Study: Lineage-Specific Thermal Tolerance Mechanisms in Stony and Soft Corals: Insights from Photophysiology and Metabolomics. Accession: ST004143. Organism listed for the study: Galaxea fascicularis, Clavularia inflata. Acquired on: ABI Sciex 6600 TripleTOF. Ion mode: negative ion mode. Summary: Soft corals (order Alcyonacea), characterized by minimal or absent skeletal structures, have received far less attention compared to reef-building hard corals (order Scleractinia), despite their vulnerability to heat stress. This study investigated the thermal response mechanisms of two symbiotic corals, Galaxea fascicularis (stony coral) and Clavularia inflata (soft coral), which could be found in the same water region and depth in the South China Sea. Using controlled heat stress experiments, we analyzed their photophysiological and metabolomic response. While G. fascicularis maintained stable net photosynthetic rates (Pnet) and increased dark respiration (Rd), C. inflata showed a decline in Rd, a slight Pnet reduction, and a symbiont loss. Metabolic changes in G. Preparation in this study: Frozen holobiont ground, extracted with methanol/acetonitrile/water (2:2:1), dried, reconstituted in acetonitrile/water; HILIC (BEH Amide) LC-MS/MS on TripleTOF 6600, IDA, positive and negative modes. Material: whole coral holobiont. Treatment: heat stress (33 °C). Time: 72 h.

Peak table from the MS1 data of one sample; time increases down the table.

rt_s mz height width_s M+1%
395 134.000 1.1e6 124 -
395 159.043 6.9e5 33 -
396 99.020 8.4e6 10 -
396 82.041 4.2e6 10 -
396 503.162 1.0e6 3 -
396 240.871 4.6e6 7 -
396 238.870 3.2e6 8 -
396 234.872 2.9e6 7 -
396 239.871 1.9e6 7 -
396 242.873 1.8e6 7 -
396 236.870 1.7e6 7 -
396 162.893 9.8e5 7 -
396 159.894 6.2e5 6 -
397 237.871 3.0e6 8 -
397 118.005 1.2e6 102 -
397 160.893 6.9e5 7 -
397 529.038 6.5e5 25 32
398 90.010 1.9e6 61 -
398 117.021 1.2e6 142 -
399 613.008 6.5e5 17 -
399 132.057 5.6e5 117 -
400 247.500 5.1e5 3 -
400 163.025 6.9e6 6 5
400 463.012 8.0e5 22 -
401 628.985 6.5e5 15 -
402 236.990 8.5e5 30 -
402 531.005 5.5e5 16 41
402 82.030 2.4e6 9 -
402 283.029 1.9e6 50 -
402 359.015 8.9e5 15 -
402 749.236 8.4e5 3 33
403 343.037 5.5e5 13 37
404 87.020 4.5e6 6 4
405 114.934 7.7e5 7 -
405 506.963 5.8e5 3 -
406 195.906 4.7e6 13 -
406 117.929 1.7e6 10 -
406 192.911 1.6e6 11 -
406 196.904 1.4e6 15 -
406 260.954 1.3e6 3 -
406 282.948 1.0e6 3 -
406 165.019 1.0e6 27 -
406 276.931 7.7e5 4 -
406 342.957 7.5e5 3 -
406 424.960 6.5e5 3 -
406 272.883 3.1e6 14 -
406 200.945 1.8e6 4 -
406 273.883 7.1e5 2 -
407 93.009 4.0e6 45 -
408 118.942 2.6e6 5 -
408 576.758 2.0e6 3 -
408 218.905 1.8e6 3 -
408 124.052 1.7e6 117 -
408 197.885 1.6e6 6 -
408 336.846 1.2e6 3 -
408 156.927 1.0e6 7 -
408 276.841 8.0e5 5 -
408 854.596 7.5e5 3 -
408 276.918 6.6e5 3 -
408 176.917 7.5e6 3 -
408 236.884 6.2e6 4 -
408 314.864 5.4e6 3 -
408 336.859 4.9e6 3 -
408 456.811 3.7e6 3 -
408 179.883 3.6e6 4 -
408 434.814 3.6e6 3 -
408 330.842 3.2e6 3 -
408 178.951 3.1e6 5 -
408 195.927 2.7e6 3 -
408 450.791 2.2e6 3 -
408 79.957 2.2e6 3 -
408 260.839 2.0e6 3 -
408 261.835 1.5e6 3 -
408 254.894 1.5e6 5 -
408 254.950 8.7e5 4 -
408 257.845 7.3e5 3 -
408 292.895 5.9e5 3 -
408 338.854 5.5e5 3 -
409 614.705 1.1e6 3 -
409 734.649 7.6e5 3 -
409 360.805 7.3e5 4 -
409 110.000 6.6e5 122 -
409 860.609 5.9e5 3 -
409 876.577 5.8e5 4 -
410 99.020 8.8e6 3 -
410 82.041 4.3e6 13 -
410 358.841 4.3e6 5 -
410 358.828 2.9e6 3 11
410 380.823 2.9e6 4 -
410 374.805 1.2e6 4 -
410 598.737 9.6e5 5 -
410 636.687 9.0e5 3 -
410 923.552 8.5e5 3 -
410 650.680 7.5e5 3 -
410 628.699 7.2e5 3 -
410 806.609 7.2e5 4 -
410 178.913 7.0e5 3 -
410 691.678 7.0e5 3 -
410 590.705 6.2e5 3 -
410 710.655 5.7e5 3 -
410 500.774 8.9e6 3 -
410 91.030 7.3e6 8 -
410 87.020 5.1e6 5 -
410 522.757 4.1e6 3 -
410 762.648 3.0e6 4 -
410 740.669 2.9e6 3 -
410 320.882 2.6e6 4 20
410 620.717 1.9e6 3 -
410 784.627 1.7e6 3 30
410 1002.547 1.6e6 3 -
410 882.596 1.5e6 3 -
410 642.697 1.5e6 3 -
410 1024.527 1.5e6 3 -
410 781.622 1.5e6 3 33
410 773.637 1.4e6 3 29
410 175.937 1.3e6 7 -
410 904.577 1.2e6 4 -
410 770.631 1.1e6 3 49
410 901.570 1.1e6 3 -
410 763.640 1.0e6 3 -
410 926.557 9.8e5 3 -
410 778.617 9.4e5 3 -
410 1046.507 9.0e5 3 51
410 980.562 8.9e5 3 -
410 912.562 8.2e5 3 -
410 653.686 8.1e5 3 -
410 792.612 8.0e5 3 -
410 751.653 7.8e5 3 -
410 380.810 7.1e5 5 -
410 639.690 7.1e5 3 -
410 1062.476 6.7e5 3 -
410 1040.496 6.6e5 3 -
410 721.646 6.1e5 3 -
410 915.567 6.0e5 3 -
410 713.661 5.8e5 5 57
410 759.638 5.5e5 3 -
410 803.602 5.4e5 3 -
410 121.041 5.2e5 127 -
411 316.869 6.9e6 3 -
411 158.925 3.6e6 4 -
411 82.030 2.5e6 7 -
411 176.934 1.6e6 7 -
411 78.958 9.8e5 3 -
411 249.876 9.7e5 4 -
411 538.720 8.2e5 3 -
411 631.703 7.5e5 3 -
411 126.031 7.3e5 150 -
411 800.600 6.3e5 4 -
411 795.618 5.8e5 3 -
411 254.911 5.5e5 7 -
411 78.959 5.4e5 3 -
411 94.005 5.2e5 13 -
412 99.020 8.8e6 13 -
412 298.859 5.1e6 3 17
412 82.041 4.4e6 5 -
412 342.864 3.1e6 7 15
412 159.937 1.0e6 3 -
412 544.735 9.1e5 4 -
412 279.847 7.2e5 3 -
412 664.679 7.1e5 4 -
412 253.914 5.1e5 4 -
412 87.020 4.8e6 3 -
412 282.856 3.2e6 6 -
412 271.858 7.8e5 4 -
412 429.125 7.5e5 3 -
412 402.806 5.6e5 5 -
412 424.787 5.2e5 5 -
413 566.705 8.7e5 4 -
414 240.871 1.8e6 8 -
414 424.868 1.4e6 11 -
414 238.871 1.3e6 9 -
414 364.859 1.1e6 9 -
414 234.872 1.0e6 9 -
414 237.871 1.0e6 9 -
414 506.871 7.2e5 10 -
414 242.873 6.9e5 6 -
414 236.870 6.1e5 9 -
414 239.871 6.1e5 9 -
414 522.848 5.0e5 10 -
414 82.030 2.3e6 3 -
414 440.845 7.3e5 10 -
414 446.862 6.2e5 9 -
415 225.099 6.0e5 6 -
417 91.030 6.9e6 36 -
417 112.015 3.2e6 7 -
420 333.059 1.1e6 3 -
422 82.041 3.9e6 3 -
422 415.146 8.3e6 3 18
422 112.015 2.9e6 13 -
422 82.030 2.4e6 7 -
422 177.041 1.8e6 40 -
422 382.136 6.3e5 3 -
422 478.142 5.6e5 3 -
422 195.051 5.2e5 37 -
422 475.167 5.0e5 3 -
425 116.929 1.0e7 38 -
426 141.017 5.6e6 24 -
427 82.041 4.2e6 16 -
428 87.020 4.8e6 25 -
428 93.009 3.9e6 62 -
430 191.020 3.3e6 3 -
430 115.004 6.9e5 4 -
432 381.009 6.7e5 86 -
433 100.004 1.5e6 35 -
434 89.015 1.5e6 7 -
434 122.036 1.3e6 8 -
435 99.020 8.5e6 17 -
435 112.015 2.7e6 7 -
435 82.030 2.4e6 11 -
438 89.015 1.5e6 5 -
438 115.051 2.1e6 7 -
440 106.041 5.1e6 3 -
440 531.005 5.9e5 76 -
441 341.109 7.8e5 5 -
442 99.020 8.3e6 10 -
442 82.030 2.5e6 16 -
442 613.008 5.9e5 74 -
443 106.041 5.1e6 46 -
443 116.025 2.6e6 21 -
443 115.051 2.1e6 22 -
444 82.041 4.1e6 7 -
444 122.036 1.3e6 10 -
446 365.032 1.1e6 99 -
447 87.020 4.4e6 43 -
447 112.015 2.8e6 17 -
448 463.012 5.6e5 76 -
448 98.025 2.0e6 28 -
449 82.041 4.4e6 7 -
451 122.036 1.2e6 3 -
451 447.035 9.4e5 86 -
452 99.020 8.4e6 9 -
452 109.041 1.9e6 13 -
452 89.014 1.5e6 23 -
453 117.929 1.5e6 78 -
453 90.010 1.5e6 4 -
455 91.030 6.7e6 11 -
456 82.041 4.1e6 7 -
456 82.030 2.4e6 6 5
456 122.036 1.1e6 5 -
456 168.015 9.9e5 126 -
458 109.041 1.8e6 7 -
459 112.015 2.5e6 4 -
460 99.020 8.3e6 18 -
460 141.017 5.4e6 93 -
462 82.030 2.0e6 4 -
463 79.030 3.5e6 25 -
464 116.025 2.6e6 5 -
464 122.036 1.1e6 10 -
466 89.015 1.4e6 28 -
466 299.006 1.1e6 112 -
467 91.030 6.6e6 26 -
469 113.036 1.4e6 3 -
470 82.041 4.1e6 7 -
471 82.030 2.2e6 7 -
471 124.052 1.4e6 8 -
472 115.051 2.0e6 14 -
474 82.041 4.1e6 3 -
474 112.015 2.7e6 15 4
474 116.025 2.3e6 16 -
474 98.025 1.9e6 10 -
476 113.036 1.6e6 11 -
476 109.041 1.6e6 6 -
477 122.036 1.1e6 8 -
478 90.010 1.3e6 17 -
478 85.007 7.5e5 19 -
478 99.020 8.1e6 5 -
480 109.041 1.6e6 3 -
480 100.004 1.5e6 25 -
480 112.015 3.0e6 18 -
480 82.030 2.2e6 10 -
480 115.051 2.0e6 7 -
480 124.052 1.5e6 5 -
480 122.036 1.1e6 3 -
481 99.020 8.2e6 3 -
482 75.009 1.8e6 11 -
483 95.025 1.5e6 46 -
483 82.041 4.3e6 6 -
483 186.008 7.0e5 177 -
484 283.029 2.0e6 175 -
485 606.991 7.7e5 82 -
485 441.018 9.3e5 162 -
485 507.044 5.3e5 90 -
486 359.015 3.2e6 152 -
486 82.030 2.2e6 14 -
486 218.006 1.1e6 177 -
486 187.010 6.1e5 119 -
486 425.040 5.9e5 114 41
487 103.015 2.0e6 17 -
487 122.036 1.2e6 6 -
488 301.027 6.6e5 163 -
488 501.027 5.3e5 114 -
488 345.034 7.1e5 123 -
489 116.025 2.1e6 15 -
490 106.041 4.9e6 17 -
490 79.030 2.9e6 5 -
490 75.009 1.9e6 10 -
490 122.036 1.1e6 7 -
490 523.021 7.9e5 104 -
490 360.017 7.3e5 154 -
490 99.020 8.5e6 19 -
490 343.037 2.3e6 130 34
490 114.020 1.3e6 35 -
491 115.051 2.1e6 4 -
491 124.052 1.6e6 12 -
491 374.992 1.1e6 94 -
492 100.004 1.7e6 13 -
492 109.041 1.6e6 17 7
493 184.010 4.5e6 177 -
493 174.993 1.5e6 179 -
493 119.036 1.0e6 45 -
493 87.020 3.5e6 13 -
493 79.030 2.8e6 5 -
493 117.929 2.0e6 5 -
493 112.999 1.4e6 52 -
494 75.009 2.1e6 6 -
494 196.904 1.9e6 112 -
494 126.971 1.8e6 20 -
495 195.906 5.9e6 112 9
495 192.911 2.0e6 114 -
495 185.010 7.5e5 139 -
495 98.025 2.0e6 16 -
495 124.052 1.5e6 17 -
495 114.934 8.9e5 41 -
495 118.927 5.2e5 59 -
495 236.953 5.1e5 20 -
496 94.981 8.6e5 90 -
496 176.895 4.9e5 21 -
497 100.004 1.6e6 6 -
498 112.015 2.9e6 8 -
499 82.041 4.4e6 17 -
499 79.030 2.6e6 4 -
499 114.020 1.4e6 14 -
499 220.996 5.0e5 179 -
499 109.041 1.5e6 12 -
500 113.036 1.5e6 8 -
500 85.006 1.1e6 3 -
501 82.030 2.1e6 9 -
502 112.015 2.8e6 5 -
502 115.051 2.0e6 10 -
503 79.030 2.4e6 3 -
503 100.004 1.8e6 9 -
504 87.020 3.2e6 3 -
504 122.036 1.1e6 11 -
505 99.020 8.1e6 3 -
507 112.015 2.6e6 12 5
507 79.030 2.4e6 4 -
507 91.030 4.3e6 7 -
507 75.009 2.1e6 3 -
507 115.051 1.9e6 7 -
508 116.929 1.1e7 11 -
508 113.036 1.5e6 6 -
508 96.970 1.2e6 15 -
510 99.020 8.2e6 5 -
511 1067.890 8.8e5 3 116
511 98.025 2.0e6 9 -
513 126.970 1.3e6 5 -
514 91.030 4.0e6 5 -
514 818.262 1.9e6 3 64
515 100.004 1.8e6 9 -
515 82.030 1.9e6 12 -
515 124.052 1.4e6 7 -
515 78.959 9.7e5 17 -
516 899.289 1.2e6 3 64
517 114.020 1.4e6 11 -
518 87.020 3.1e6 15 -
518 115.051 2.0e6 7 -
518 113.036 1.6e6 12 -
518 112.999 1.3e6 13 -
518 122.036 9.0e5 8 -
519 165.019 1.5e6 175 -
519 82.041 4.2e6 3 -
519 112.015 2.5e6 3 -
519 124.052 1.4e6 8 -
520 75.009 2.2e6 13 -
520 96.970 1.7e6 10 -
520 100.004 1.7e6 3 -
521 99.020 7.7e6 5 -
521 87.020 3.0e6 7 -
521 79.030 1.8e6 19 -
522 78.959 1.0e6 4 -
523 91.030 3.7e6 7 -
523 112.015 2.6e6 7 -
523 100.004 1.6e6 4 -
523 109.041 1.5e6 32 7
523 82.041 4.4e6 7 -
525 96.970 1.6e6 5 -
525 122.036 8.7e5 8 -
525 108.020 1.7e6 9 -
525 113.036 1.5e6 11 -
526 100.004 1.8e6 4 -
527 114.020 1.4e6 7 -
528 96.970 1.6e6 4 -
529 91.030 3.5e6 4 -
529 112.015 2.5e6 10 -
529 100.004 1.7e6 5 -
530 75.009 2.5e6 18 -
531 96.970 1.7e6 2 -
531 116.025 1.5e6 11 -
531 78.959 1.2e6 11 -
531 260.963 5.1e5 81 -
